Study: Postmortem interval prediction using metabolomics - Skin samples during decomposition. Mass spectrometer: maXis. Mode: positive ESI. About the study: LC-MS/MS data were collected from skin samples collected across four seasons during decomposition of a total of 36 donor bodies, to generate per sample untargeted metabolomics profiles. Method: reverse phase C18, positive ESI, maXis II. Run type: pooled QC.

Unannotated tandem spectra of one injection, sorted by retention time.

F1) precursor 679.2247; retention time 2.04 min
50-100% at m/z 337.103	365.134.
20-50% at m/z 366.138.
5-20% at m/z 180.006	338.114	365.082	366.102	367.141.
0-5% at m/z 308.764	324.988	339.174	364.060	364.963	365.047	366.005	366.968	407.056	449.938	598.003.

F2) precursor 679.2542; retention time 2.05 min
50-100% at m/z 337.104	365.135.
20-50% at m/z 366.144.
5-20% at m/z 337.032	338.108.
0-5% at m/z 327.969	338.073	364.886	365.039	367.122	367.147	372.195	396.044	557.279	591.731	677.313.

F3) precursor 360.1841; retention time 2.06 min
50-100% at m/z 163.071.
20-50% at m/z 163.023	164.079.
5-20% at m/z 105.035	341.304	355.225.

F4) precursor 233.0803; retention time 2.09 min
50-100% at m/z 160.998	215.020.
20-50% at m/z 227.095.

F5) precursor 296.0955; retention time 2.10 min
50-100% at m/z 296.095.
20-50% at m/z 237.070.
5-20% at m/z 97.101	195.140	208.026	215.182	229.077	236.071	237.209	238.070	239.236	247.069	252.089	257.143	261.227	268.037	268.068	274.109	275.188	278.194	279.237.
0-5% at m/z 175.988.

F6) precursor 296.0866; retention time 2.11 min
50-100% at m/z 209.127	236.069	268.054	277.206	279.240.
20-50% at m/z 168.061	229.113	239.114	240.057	269.062	273.067	277.140.
5-20% at m/z 268.136.

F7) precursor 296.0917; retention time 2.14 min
50-100% at m/z 296.094.
20-50% at m/z 236.061	277.208.
5-20% at m/z 127.113	131.966	167.049	179.139	183.126	199.160	209.083	211.074	236.021	241.072	248.990	257.158	261.063	261.262	268.104	269.104	276.143	279.212	294.203.

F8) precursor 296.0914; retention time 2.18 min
50-100% at m/z 296.090.
20-50% at m/z 277.216.
5-20% at m/z 82.931	103.069	135.116	149.060	161.099	168.073	181.089	183.130	223.133	255.236	257.259	267.010	268.029	268.056	269.102	280.238.
0-5% at m/z 128.117	279.148.

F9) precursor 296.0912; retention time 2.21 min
50-100% at m/z 296.090.
20-50% at m/z 226.077	255.065	268.050.
5-20% at m/z 115.114	164.086	200.114	270.077.
0-5% at m/z 209.106.

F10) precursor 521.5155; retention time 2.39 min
50-100% at m/z 337.100.
20-50% at m/z 95.014	217.071	229.839	292.920	338.121	348.929	362.888	391.878	391.938	453.950	455.935	463.015	498.510	507.483.
5-20% at m/z 150.961	229.927	239.122	337.053	381.064	424.488	480.510.

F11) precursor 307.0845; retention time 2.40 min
50-100% at m/z 307.081.
5-20% at m/z 124.093	136.049	154.973	184.006	186.032	204.042	241.100	263.083.
0-5% at m/z 120.053	123.074	218.868	231.212	281.096	302.855.

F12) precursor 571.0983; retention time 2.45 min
50-100% at m/z 301.073.
5-20% at m/z 293.012	302.078.
0-5% at m/z 292.961	294.026	303.074.

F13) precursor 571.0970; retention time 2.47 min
50-100% at m/z 301.074.
5-20% at m/z 293.011	302.076	303.074.
0-5% at m/z 225.994	226.027	271.024	283.002	300.963	300.999	319.018	371.061.

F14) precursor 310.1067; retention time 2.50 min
50-100% at m/z 310.109.
20-50% at m/z 238.090.
5-20% at m/z 210.096	211.050	239.081	259.101	268.053	282.058	282.081	291.161	291.199.
0-5% at m/z 279.228	308.277.

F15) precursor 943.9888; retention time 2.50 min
50-100% at m/z 943.991.
20-50% at m/z 315.002.
5-20% at m/z 120.059	168.978	250.909	322.978	337.091	339.095	434.947	436.988	541.222	566.952	603.150	620.254	665.333	677.986	759.038	869.246	872.782	902.016	904.018	940.864.

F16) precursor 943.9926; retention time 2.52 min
50-100% at m/z 943.996.
5-20% at m/z 322.872	323.060	355.298	408.033	496.945	677.970	685.092	749.441	789.873	847.092.
0-5% at m/z 416.839	823.963	881.224.

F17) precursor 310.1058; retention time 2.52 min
50-100% at m/z 310.110.
20-50% at m/z 238.086	282.073.
5-20% at m/z 204.950	210.052	210.087	211.096	239.101.
0-5% at m/z 167.219	180.075	194.044	237.994	238.168	239.018	239.075	247.143	268.875	284.077	308.187.

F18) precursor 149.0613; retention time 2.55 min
50-100% at m/z 149.056.
5-20% at m/z 149.029	149.097.

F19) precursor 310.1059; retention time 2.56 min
50-100% at m/z 310.103.
20-50% at m/z 238.091	239.097	282.073.
5-20% at m/z 85.108	182.062	196.097	210.088	238.063	273.132	277.017	283.018	291.208	292.201	308.104.
0-5% at m/z 308.280.

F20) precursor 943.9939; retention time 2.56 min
50-100% at m/z 943.993.
5-20% at m/z 323.058	337.098	367.125	523.230	658.944	799.512	902.012.
0-5% at m/z 229.905	338.132	399.123	426.741	588.940	661.746	906.014.

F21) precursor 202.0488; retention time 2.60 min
50-100% at m/z 202.046.
20-50% at m/z 94.073	121.087	132.092	183.031.
5-20% at m/z 164.887	174.003	185.049	196.992.

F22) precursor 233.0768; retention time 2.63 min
50-100% at m/z 233.080.
5-20% at m/z 182.995.

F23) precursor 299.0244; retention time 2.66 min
50-100% at m/z 299.024.
20-50% at m/z 216.965.
5-20% at m/z 103.075	183.145	184.001	185.050	197.044	229.084	239.006	239.239	247.094	257.215	257.243	279.214	297.249.
0-5% at m/z 247.051.

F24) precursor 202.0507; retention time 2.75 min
50-100% at m/z 126.948	162.042	167.959	184.061	185.977.
20-50% at m/z 93.053	159.024	185.936.

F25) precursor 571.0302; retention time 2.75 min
50-100% at m/z 285.022.
20-50% at m/z 156.013	287.018.
5-20% at m/z 108.046	157.023	286.026	289.025.
0-5% at m/z 108.006	155.965	283.142	284.919	285.960	288.013.

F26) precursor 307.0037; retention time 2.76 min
50-100% at m/z 290.289	305.236.

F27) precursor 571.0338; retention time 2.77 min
50-100% at m/z 285.021	287.020.
20-50% at m/z 156.015.
5-20% at m/z 157.015	286.024	286.949	288.023	288.980	322.960	337.116.
0-5% at m/z 246.925	255.153	285.267	286.843	288.000	289.023	307.018	450.859	486.088	495.088.

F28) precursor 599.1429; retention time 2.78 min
50-100% at m/z 285.016.
20-50% at m/z 156.013	287.022.
5-20% at m/z 155.982	281.040	283.145	284.960	285.991	286.030	286.938	286.966	286.998	288.018	302.170	315.145	316.120	366.136	432.967	522.956.
0-5% at m/z 247.916	337.079	563.007.

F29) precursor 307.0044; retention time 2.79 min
50-100% at m/z 213.154	269.182	282.989	283.025	285.112	288.997	305.224	305.282.
20-50% at m/z 150.019.

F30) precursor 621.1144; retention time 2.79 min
50-100% at m/z 337.105.
5-20% at m/z 201.022	212.915	227.935	246.930	277.033	305.175	307.119	308.998	316.939	333.247	337.027	338.107	357.213	361.257	431.976	453.920	477.811	558.016	597.190	617.189.
0-5% at m/z 250.992.

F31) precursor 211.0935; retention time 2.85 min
50-100% at m/z 149.064	211.093.
20-50% at m/z 189.049	197.140.

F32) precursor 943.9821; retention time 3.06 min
50-100% at m/z 943.987.
0-5% at m/z 300.982	309.030	321.198	337.103	338.082	365.146	454.426	565.920	567.009	574.982	583.848	609.298	664.390	705.876	707.926	789.968	812.691	821.201	902.032	925.734	939.286.

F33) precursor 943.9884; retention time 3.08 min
50-100% at m/z 337.095	338.104	357.221	377.897	545.948	547.586	572.923	609.257	658.931	671.840	686.908	926.980.
20-50% at m/z 630.953	636.302	687.271	711.194	884.881	902.018.

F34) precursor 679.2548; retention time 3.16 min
50-100% at m/z 337.104	365.134.
20-50% at m/z 366.134.
5-20% at m/z 338.108.
0-5% at m/z 222.012	243.073	296.940	340.028	365.007	366.086	367.134	381.103	520.001	529.325.

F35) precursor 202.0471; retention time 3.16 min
50-100% at m/z 202.049.
5-20% at m/z 109.103	199.044.

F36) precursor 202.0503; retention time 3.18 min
50-100% at m/z 202.050.
5-20% at m/z 116.976.

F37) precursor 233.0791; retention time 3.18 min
50-100% at m/z 233.079.
20-50% at m/z 215.014.
5-20% at m/z 105.029.

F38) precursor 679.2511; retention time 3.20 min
50-100% at m/z 365.138.
20-50% at m/z 337.107.
5-20% at m/z 338.108	366.145.

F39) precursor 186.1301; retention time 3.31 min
50-100% at m/z 186.130.
20-50% at m/z 95.003	133.071	163.115	164.115	181.127.
5-20% at m/z 108.946.

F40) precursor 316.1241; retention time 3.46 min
50-100% at m/z 149.059.
5-20% at m/z 105.024	105.036	149.006	150.063	314.087.
0-5% at m/z 148.874	150.943	158.020	210.017	263.081	272.019	297.016	311.091.

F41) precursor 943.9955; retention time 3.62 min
50-100% at m/z 943.994.
5-20% at m/z 474.915	527.939	897.090	923.168.
0-5% at m/z 333.185	335.978	337.078	422.080	423.187	451.911	502.131	508.759	591.730	636.341	940.772	942.431.

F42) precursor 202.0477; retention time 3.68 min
50-100% at m/z 180.030.

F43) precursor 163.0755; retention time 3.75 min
50-100% at m/z 163.076.
20-50% at m/z 105.034.

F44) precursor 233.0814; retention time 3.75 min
50-100% at m/z 105.036	215.025.

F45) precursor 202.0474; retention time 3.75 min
50-100% at m/z 202.047.
5-20% at m/z 160.991	176.954	178.975.

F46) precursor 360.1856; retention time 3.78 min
50-100% at m/z 163.071.
20-50% at m/z 105.032	164.073	343.157.
5-20% at m/z 134.991	277.093	298.896	300.874	320.161	336.975	339.090.
0-5% at m/z 339.201.

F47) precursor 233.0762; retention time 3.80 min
50-100% at m/z 233.079.
20-50% at m/z 163.090.
5-20% at m/z 99.987	209.059	215.023	229.996	231.256.

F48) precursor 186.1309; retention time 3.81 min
50-100% at m/z 163.117	186.131.
5-20% at m/z 75.031	127.089	144.992	145.093	153.014	163.042	163.942	181.123	181.953.
0-5% at m/z 165.106.

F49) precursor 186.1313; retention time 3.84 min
50-100% at m/z 163.115.
20-50% at m/z 181.125.
5-20% at m/z 123.084	127.094	145.102.
0-5% at m/z 181.048	183.037.

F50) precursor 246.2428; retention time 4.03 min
50-100% at m/z 246.239.
5-20% at m/z 104.989	124.090	220.058	220.897	228.212	243.056.

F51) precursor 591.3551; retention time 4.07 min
50-100% at m/z 278.189.
5-20% at m/z 233.129	279.193.

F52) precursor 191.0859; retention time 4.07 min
50-100% at m/z 191.086.
5-20% at m/z 92.916	173.115	189.079.

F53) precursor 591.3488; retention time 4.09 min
50-100% at m/z 278.191.
20-50% at m/z 279.193.
5-20% at m/z 233.132.
0-5% at m/z 280.201.

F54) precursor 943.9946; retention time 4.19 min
50-100% at m/z 944.000.
5-20% at m/z 338.105	381.133	419.048	431.173	468.245	492.816	593.260	626.816	633.377	633.931	657.994	728.279	742.820.
0-5% at m/z 476.028	516.850.

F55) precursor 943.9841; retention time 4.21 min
50-100% at m/z 943.987.
5-20% at m/z 273.007	276.024	321.234	337.075	337.126	438.233	488.766	501.066	554.837	605.127	631.860	737.605	778.932	797.227.
0-5% at m/z 463.133	476.231	606.802	725.935.

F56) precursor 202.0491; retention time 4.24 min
50-100% at m/z 202.051.
5-20% at m/z 155.028	156.131	183.029.

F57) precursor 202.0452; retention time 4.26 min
50-100% at m/z 202.049.
5-20% at m/z 87.034	149.138	186.160.

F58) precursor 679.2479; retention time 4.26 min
50-100% at m/z 337.104	365.135.
5-20% at m/z 338.084	365.078	366.139.
0-5% at m/z 312.969	337.009	364.974	367.146.

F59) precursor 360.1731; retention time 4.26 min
50-100% at m/z 163.076.
20-50% at m/z 164.080.
5-20% at m/z 105.004	105.038	163.978	212.969	339.218	340.213.
0-5% at m/z 257.049	344.164.

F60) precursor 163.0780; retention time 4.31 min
50-100% at m/z 163.078.
5-20% at m/z 105.009.
0-5% at m/z 105.505.

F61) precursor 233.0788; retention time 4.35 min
50-100% at m/z 155.082	188.892	198.012.

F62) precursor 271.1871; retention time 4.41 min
50-100% at m/z 271.189.
5-20% at m/z 154.946	247.042	251.192	253.192.

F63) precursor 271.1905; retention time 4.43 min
50-100% at m/z 123.087	178.025	193.200	224.944.
